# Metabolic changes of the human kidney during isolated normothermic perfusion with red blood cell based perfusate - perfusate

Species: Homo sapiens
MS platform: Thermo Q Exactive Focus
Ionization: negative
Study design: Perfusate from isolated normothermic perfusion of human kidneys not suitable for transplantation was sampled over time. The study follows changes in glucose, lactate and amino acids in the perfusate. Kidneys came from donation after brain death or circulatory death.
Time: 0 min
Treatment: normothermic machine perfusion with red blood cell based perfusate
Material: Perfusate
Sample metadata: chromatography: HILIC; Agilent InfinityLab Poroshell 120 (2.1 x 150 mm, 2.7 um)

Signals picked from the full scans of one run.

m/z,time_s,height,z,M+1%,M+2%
95.025,94,8.2e4,-,-,-
146.908,94,6.4e4,-,-,-
158.061,94,4.3e4,-,-,-
85.029,94,5.9e4,-,-,-
98.972,94,5.3e4,-,-,-
152.986,94,5.0e4,-,-,-
199.061,94,3.7e4,-,-,-
117.019,94,4.6e4,-,-,-
131.009,94,4.0e4,-,-,-
146.024,94,3.2e4,-,-,-
73.970,94,3.0e4,-,-,-
247.990,95,1.1e5,-,-,-
113.022,95,1.1e5,-,-,-
424.076,95,2.9e4,-,-,-
83.025,96,5.3e4,-,-,-
214.047,96,4.4e4,-,-,-
123.027,96,3.6e4,-,-,-
239.066,96,1.3e5,-,-,-
121.039,96,1.0e5,-,-,-
125.900,96,9.1e4,-,-,-
304.078,96,7.2e4,-,-,-
123.988,96,7.0e4,-,-,-
181.009,96,6.9e4,-,-,-
116.072,96,4.7e4,-,-,-
119.069,96,3.5e4,-,-,-
101.981,96,3.3e4,-,-,-
115.004,96,2.1e5,-,-,-
169.025,96,4.9e4,-,-,-
111.000,96,4.0e4,-,-,-
179.056,96,3.0e4,-,-,-
143.071,97,7.6e4,-,-,-
147.066,97,5.9e4,-,-,-
187.051,97,3.7e4,-,-,-
191.858,97,3.6e4,-,-,-
215.092,97,3.3e4,-,-,-
163.008,97,3.3e4,-,-,-
129.019,97,1.9e5,-,-,-
147.946,97,5.3e4,-,-,-
147.004,97,4.5e4,-,-,-
143.991,97,3.6e4,-,-,-
269.212,97,3.3e4,-,-,-
332.083,97,1.1e5,-,-,-
428.103,97,8.8e4,-,-,-
222.764,97,6.5e4,-,-,-
348.104,97,6.1e4,-,-,-
173.009,97,5.9e4,-,-,-
117.056,97,5.6e4,-,-,-
214.021,97,5.4e4,-,-,-
172.097,97,4.8e4,-,-,-
127.897,97,4.3e4,-,-,-
284.919,97,3.8e4,-,-,-
283.078,97,3.4e4,-,-,-
316.075,97,3.3e4,-,-,-
343.284,97,3.1e4,-,-,-
143.064,98,2.4e5,-,-,-
309.204,98,8.1e4,-,-,-
398.485,98,7.0e4,-,-,-
309.156,98,6.9e4,-,-,-
140.919,98,6.3e4,-,-,-
152.986,98,4.1e4,-,-,-
399.348,98,3.9e4,-,-,-
113.024,98,3.7e4,-,-,-
372.065,98,3.6e4,-,-,-
427.378,98,3.2e4,-,-,-
131.061,98,3.2e4,-,-,-
167.057,98,7.4e4,-,-,-
241.084,98,6.3e4,-,-,-
201.821,98,6.1e4,-,-,-
145.077,98,5.7e4,-,-,-
224.763,98,4.4e4,-,-,-
179.918,98,4.2e4,-,-,-
201.113,98,4.1e4,-,-,-
243.124,98,3.0e4,-,-,-
140.009,98,2.8e4,-,-,-
101.024,98,1.3e5,-,-,-
143.143,98,1.1e5,-,-,-
211.095,98,1.0e5,-,-,-
173.072,98,7.0e4,-,-,-
146.115,98,6.3e4,-,-,-
140.987,98,4.9e4,-,-,-
169.849,98,4.7e4,-,-,-
167.108,98,3.9e4,-,-,-
130.095,98,3.2e4,-,-,-
130.087,99,9.6e4,-,-,-
142.918,99,7.1e4,-,-,-
125.900,99,6.7e4,-,-,-
91.022,99,5.4e4,-,-,-
154.947,99,4.6e4,-,-,-
145.097,99,4.0e4,-,-,-
133.087,99,3.4e4,-,-,-
141.093,99,3.0e4,-,-,-
176.817,99,2.1e5,-,-,-
143.072,99,1.1e5,-,-,-
137.072,99,4.0e4,-,-,-
183.102,99,4.0e4,-,-,-
167.851,99,3.6e4,-,-,-
199.823,99,3.0e4,-,-,-
360.115,99,8.5e4,-,-,-
105.019,99,5.5e4,-,-,-
185.045,99,4.3e4,-,-,-
232.979,99,4.0e4,-,-,-
182.810,99,3.6e4,-,-,-
201.077,99,3.3e4,-,-,-
127.040,99,3.1e4,-,-,-
133.051,100,2.6e5,-,-,-
180.813,100,1.7e5,-,-,-
131.071,100,7.4e4,-,-,-
392.042,100,4.0e4,-,-,-
368.081,100,1.6e5,-,-,-
235.973,100,9.9e4,-,-,-
159.102,100,9.5e4,-,-,-
88.040,100,3.3e4,-,-,-
181.072,100,3.1e4,-,-,-
156.990,100,2.0e5,-,-,-
140.920,100,6.2e4,-,-,-
223.020,100,6.1e4,-,-,-
156.912,100,4.3e4,-,-,-
300.094,100,4.3e4,-,-,-
127.001,101,2.0e5,-,-,-
103.040,101,1.7e5,-,-,-
91.022,101,3.6e4,-,-,-
105.019,102,4.7e4,-,-,-
236.806,102,3.4e4,-,-,-
217.878,102,1.3e5,-,-,-
92.034,102,8.4e4,-,-,-
244.897,102,8.2e4,-,-,-
219.875,102,4.9e4,-,-,-
192.856,103,1.4e5,-,-,-
215.781,103,3.8e4,-,-,-
143.062,103,2.2e5,-,-,-
190.859,103,2.0e5,-,-,-
105.019,103,5.5e4,-,-,-
119.000,103,3.4e4,-,-,-
135.047,103,6.4e4,-,-,-
213.784,103,6.0e4,-,-,-
249.892,103,3.5e4,-,-,-
157.005,104,2.9e4,-,-,-
144.866,105,3.4e4,-,-,-
211.786,105,3.3e4,-,-,-
200.858,105,3.1e4,-,-,-
260.829,105,4.0e4,-,-,-
220.873,106,1.3e5,-,-,-
262.827,106,4.0e4,-,-,-
162.913,106,3.9e4,-,-,-
235.808,106,9.9e4,-,-,-
344.037,106,6.3e4,-,-,-
143.868,106,3.8e4,-,-,-
167.837,106,1.5e5,-,-,-
180.842,106,1.4e5,-,-,-
237.804,106,5.7e4,-,-,-
230.869,106,3.4e4,-,-,-
228.205,106,2.9e4,-,-,-
192.078,107,2.8e4,-,-,-
233.811,107,7.8e4,-,-,-
235.120,107,5.5e4,-,-,-
156.944,107,3.4e4,-,-,-
409.029,107,3.0e4,-,-,-
407.033,107,4.9e4,-,-,-
201.906,107,3.1e4,-,-,-
398.486,107,3.1e4,-,-,-
178.844,108,1.4e5,-,-,-
78.919,108,1.2e5,-,-,-
208.934,108,3.4e4,-,-,-
183.139,108,3.3e4,-,-,-
193.854,108,2.5e5,-,-,-
195.851,108,5.7e4,-,-,-
209.949,108,3.7e4,-,-,-
173.829,108,3.0e4,-,-,-
243.033,108,3.0e4,-,-,-
136.863,109,1.3e5,-,-,-
211.095,109,1.0e5,-,-,-
143.143,109,9.5e4,-,-,-
140.986,109,5.3e4,-,-,-
163.008,109,4.6e4,-,-,-
143.868,109,4.5e4,-,-,-
309.156,109,3.2e4,-,-,-
277.201,109,3.0e4,-,-,-
155.108,109,3.0e4,-,-,-
287.078,109,2.9e4,-,-,-
144.014,109,2.8e4,-,-,-
189.113,109,1.6e5,-,-,-
204.132,109,1.5e5,-,-,-
186.077,109,8.5e4,-,-,-
208.789,109,7.3e4,-,-,-
309.204,109,5.4e4,-,-,-
243.135,109,5.3e4,-,-,-
206.792,109,4.6e4,-,-,-
145.865,109,4.1e4,-,-,-
292.115,109,4.0e4,-,-,-
134.936,109,3.9e4,-,-,-
139.017,109,3.4e4,-,-,-
130.992,109,3.4e4,-,-,-
169.834,109,2.0e5,-,-,-
229.119,109,1.1e5,-,-,-
210.786,109,4.4e4,-,-,-
140.920,109,3.0e4,-,-,-
163.840,110,1.9e5,-,-,-
171.831,110,9.6e4,-,-,-
165.837,110,1.8e5,-,-,-
125.900,110,5.2e4,-,-,-
153.868,111,1.2e5,-,-,-
140.009,111,3.1e4,-,-,-
175.124,111,7.6e4,-,-,-
155.866,112,9.2e4,-,-,-
138.890,112,8.5e4,-,-,-
208.921,112,8.1e4,-,-,-
163.896,112,1.0e5,-,-,-
192.077,112,3.6e4,-,-,-
181.072,112,3.1e4,-,-,-
165.894,112,8.8e4,-,-,-
131.061,113,3.4e4,-,-,-
207.088,113,3.0e4,-,-,-
110.044,113,3.1e4,-,-,-
164.091,113,4.9e4,-,-,-
196.910,113,3.0e4,-,-,-
210.088,114,1.2e5,-,-,-
160.954,114,7.7e4,-,-,-
196.903,114,5.4e4,-,-,-
137.072,114,3.9e4,-,-,-
141.923,114,3.9e4,-,-,-
174.951,114,3.9e4,-,-,-
156.012,114,3.8e4,-,-,-
134.080,114,3.2e4,-,-,-
201.906,114,5.9e4,-,-,-
234.158,114,3.7e4,-,-,-
214.859,114,2.9e4,-,-,-
135.047,114,4.5e4,-,-,-
338.067,114,3.8e4,-,-,-
162.913,114,3.1e4,-,-,-
108.902,115,1.0e5,-,-,-
217.854,115,7.2e4,-,-,-
151.043,115,6.3e4,-,-,-
99.962,115,4.7e4,-,-,-
177.905,115,3.9e4,-,-,-
101.969,115,3.8e4,-,-,-
232.979,115,3.6e4,-,-,-
179.902,115,3.4e4,-,-,-
366.004,115,3.1e4,-,-,-
131.944,115,2.3e5,-,-,-
124.984,115,1.3e5,-,-,-
174.887,115,1.2e5,-,-,-
99.925,115,5.8e4,-,-,-
99.972,115,4.7e4,-,-,-
219.141,115,3.2e4,-,-,-
259.936,115,3.1e4,-,-,-
172.958,116,2.4e5,-,-,-
336.071,116,1.1e5,-,-,-
128.949,116,1.1e5,-,-,-
201.983,116,5.7e4,-,-,-
133.923,116,4.6e4,-,-,-
250.054,116,4.3e4,-,-,-
101.934,116,3.7e4,-,-,-
253.941,116,3.7e4,-,-,-
186.973,116,3.5e4,-,-,-
332.083,116,3.2e4,-,-,-
344.036,116,3.0e4,-,-,-
113.926,116,1.3e5,-,-,-
240.094,116,6.6e4,-,-,-
80.965,116,3.5e4,-,-,-
186.044,116,2.9e4,-,-,-
239.129,117,1.0e5,-,-,-
105.019,117,5.0e4,-,-,-
154.947,117,4.7e4,-,-,-
176.983,117,4.3e4,-,-,-
173.990,117,3.2e4,-,-,-
97.965,117,1.2e5,-,-,-
270.088,117,3.8e4,-,-,-
156.001,118,1.9e5,-,-,-
197.116,118,3.5e4,-,-,-
221.970,118,3.0e4,-,-,-
202.069,118,4.8e4,-,-,-
194.049,118,4.4e4,-,-,-
261.077,118,4.2e4,-,-,-
150.002,118,2.8e4,-,-,-
158.049,118,2.1e5,-,-,-
213.964,118,1.8e5,-,-,-
256.994,118,8.6e4,-,-,-
152.939,118,5.5e4,-,-,-
192.033,118,4.3e4,-,-,-
206.128,118,3.9e4,-,-,-
136.991,118,3.7e4,-,-,-
143.060,119,2.6e5,-,-,-
116.972,119,2.2e5,-,-,-
430.193,119,2.1e5,1,25,-
297.152,119,2.0e5,-,-,-
120.035,119,1.0e5,-,-,-
204.128,119,7.6e4,-,-,-
197.060,119,7.6e4,-,-,-
254.997,119,6.3e4,-,-,-
110.976,119,6.2e4,-,-,-
310.207,119,4.9e4,-,-,-
249.099,119,4.1e4,-,-,-
116.962,119,3.9e4,-,-,-
116.894,119,3.4e4,-,-,-
266.187,119,2.0e5,1,21,-
236.096,119,1.3e5,-,-,-
88.012,119,1.1e5,-,-,-
253.111,119,8.3e4,-,-,-
118.969,119,7.7e4,-,-,-
160.046,119,6.4e4,-,-,-
233.918,119,5.1e4,-,-,-
135.047,119,3.6e4,-,-,-
217.040,119,3.3e4,-,-,-
88.004,119,3.1e4,-,-,-
159.066,119,3.0e4,-,-,-
252.127,119,2.9e4,-,-,-
222.080,119,1.9e5,-,-,-
180.033,119,6.9e4,-,-,-
199.064,119,6.8e4,-,-,-
207.012,119,5.8e4,-,-,-
235.973,119,4.1e4,-,-,-
278.073,119,4.0e4,-,-,-
119.976,119,3.4e4,-,-,-
217.029,119,3.3e4,-,-,-
86.025,119,3.0e4,-,-,-
143.155,120,2.4e5,-,-,-
171.012,120,1.5e5,-,-,-
339.326,120,9.9e4,-,-,-
309.280,120,9.6e4,-,-,-
353.342,120,6.3e4,-,-,-
280.069,120,4.6e4,-,-,-
403.334,120,4.4e4,-,-,-
298.156,120,3.7e4,-,-,-
367.358,120,2.1e5,1,23,-
140.987,120,1.4e5,-,-,-
94.990,120,1.2e5,-,-,-
365.267,120,1.1e5,-,-,-
395.389,120,1.0e5,-,-,-
305.248,120,9.3e4,-,-,-
381.373,120,7.5e4,-,-,-
307.264,120,7.4e4,-,-,-
169.063,120,6.7e4,-,-,-
199.035,120,6.6e4,-,-,-
208.845,120,6.2e4,-,-,-
185.049,120,5.7e4,-,-,-
152.002,120,5.6e4,-,-,-
215.042,120,5.4e4,-,-,-
339.208,120,5.0e4,-,-,-
168.999,120,4.7e4,-,-,-
301.216,120,4.7e4,-,-,-
266.151,120,4.6e4,-,-,-
212.839,120,4.5e4,-,-,-
266.089,120,3.1e4,-,-,-
427.379,120,2.4e5,1,30,-
343.285,120,2.0e5,-,-,-
375.220,120,1.8e5,-,-,-
341.222,120,1.7e5,-,-,-
344.286,120,1.1e5,-,-,-
297.279,120,9.5e4,-,-,-
309.173,120,9.4e4,-,-,-
425.363,120,8.7e4,-,-,-
327.233,120,8.4e4,-,-,-
365.236,120,8.3e4,-,-,-
343.266,120,8.2e4,-,-,-
329.269,120,7.3e4,-,-,-
137.024,120,7.1e4,-,-,-
449.361,120,6.9e4,-,-,-
146.024,120,6.3e4,-,-,-
295.264,120,5.8e4,-,-,-
214.047,120,5.3e4,-,-,-
353.199,120,4.9e4,-,-,-
250.112,120,4.3e4,-,-,-
295.108,120,4.2e4,-,-,-
95.980,120,4.0e4,-,-,-
258.991,120,3.8e4,-,-,-
297.060,120,3.4e4,-,-,-
225.007,121,2.4e5,-,-,-
150.886,121,2.1e5,-,-,-
511.473,121,1.8e5,-,-,-
337.236,121,1.6e5,-,-,-
539.504,121,1.5e5,-,-,-
225.069,121,1.2e5,-,-,-
349.205,121,1.1e5,-,-,-
421.329,121,9.0e4,-,-,-
337.204,121,7.5e4,-,-,-
538.642,121,7.5e4,-,-,-
315.041,121,6.9e4,-,-,-
570.349,121,5.7e4,-,-,-
137.036,121,5.5e4,-,-,-
157.976,121,5.0e4,-,-,-
133.992,121,4.8e4,-,-,-
285.134,121,4.6e4,-,-,-
378.312,121,4.1e4,-,-,-
179.056,121,3.8e4,-,-,-
313.191,121,2.2e5,1,18,34
151.026,121,2.2e5,-,-,-
349.352,121,2.1e5,-,-,-
510.611,121,2.0e5,-,-,-
225.186,121,1.9e5,-,-,-
313.386,121,1.5e5,-,-,-
280.991,121,1.4e5,-,-,-
327.253,121,1.3e5,-,-,-
292.344,121,1.3e5,-,-,-
404.014,121,9.1e4,-,-,-
289.341,121,8.9e4,-,-,-
323.189,121,8.5e4,-,-,-
289.193,121,8.5e4,-,-,-
341.269,121,8.1e4,-,-,-
312.329,121,8.0e4,-,-,-
251.352,121,7.7e4,-,-,-
